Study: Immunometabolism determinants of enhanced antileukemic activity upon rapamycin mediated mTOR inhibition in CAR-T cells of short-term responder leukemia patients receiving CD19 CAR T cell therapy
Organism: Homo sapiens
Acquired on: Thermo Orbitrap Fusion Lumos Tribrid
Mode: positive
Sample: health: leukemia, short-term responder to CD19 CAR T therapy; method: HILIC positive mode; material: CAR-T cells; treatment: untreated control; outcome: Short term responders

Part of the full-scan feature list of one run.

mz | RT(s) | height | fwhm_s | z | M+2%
278.1945 | 340 | 1.3e5 | 7 | - | -
181.0334 | 340 | 1.2e5 | 5 | - | -
138.0428 | 340 | 4.3e5 | 18 | - | -
732.5889 | 340 | 2.8e5 | 17 | - | -
776.6072 | 340 | 1.9e5 | 12 | - | -
814.6866 | 340 | 1.3e5 | 10 | - | -
754.5724 | 341 | 8.5e5 | 38 | - | -
139.1229 | 341 | 7.9e5 | 8 | - | -
84.5092 | 341 | 6.0e5 | 15 | - | -
690.5430 | 341 | 5.2e5 | 15 | - | -
756.5524 | 341 | 3.4e5 | 21 | 1 | -
84.5108 | 341 | 2.9e5 | 16 | - | -
84.6207 | 341 | 2.6e5 | 13 | - | -
706.5942 | 341 | 1.8e5 | 7 | - | -
356.0705 | 341 | 1.5e5 | 17 | - | -
178.1228 | 341 | 1.4e5 | 30 | - | -
740.5581 | 341 | 1.2e5 | 23 | - | -
429.0887 | 341 | 1.1e5 | 17 | - | -
139.0500 | 341 | 1.5e5 | 23 | - | -
280.1907 | 341 | 1.1e5 | 14 | - | -
157.1335 | 342 | 1.5e5 | 37 | - | -
101.0597 | 342 | 1.4e5 | 19 | - | -
218.2115 | 342 | 1.1e5 | 8 | - | -
110.0349 | 342 | 1.1e5 | 2 | - | -
139.1229 | 343 | 7.8e5 | 4 | - | -
101.1073 | 343 | 5.7e5 | 8 | - | -
137.0519 | 343 | 2.6e5 | 6 | - | -
712.5275 | 343 | 1.8e5 | 9 | - | -
181.1699 | 343 | 1.1e5 | 6 | - | -
138.0913 | 343 | 5.7e5 | 52 | - | -
125.0597 | 343 | 1.3e5 | 5 | - | -
125.0960 | 343 | 1.3e5 | 6 | - | -
380.3374 | 343 | 1.1e5 | 10 | - | -
108.0807 | 344 | 1.7e5 | 46 | - | -
187.9570 | 344 | 1.6e5 | 22 | - | -
164.0069 | 344 | 1.3e5 | 19 | - | -
779.5777 | 344 | 1.2e5 | 7 | - | -
81.0447 | 344 | 7.5e5 | 2 | - | -
231.1242 | 344 | 1.3e5 | 7 | - | -
293.2226 | 344 | 1.1e5 | 87 | - | -
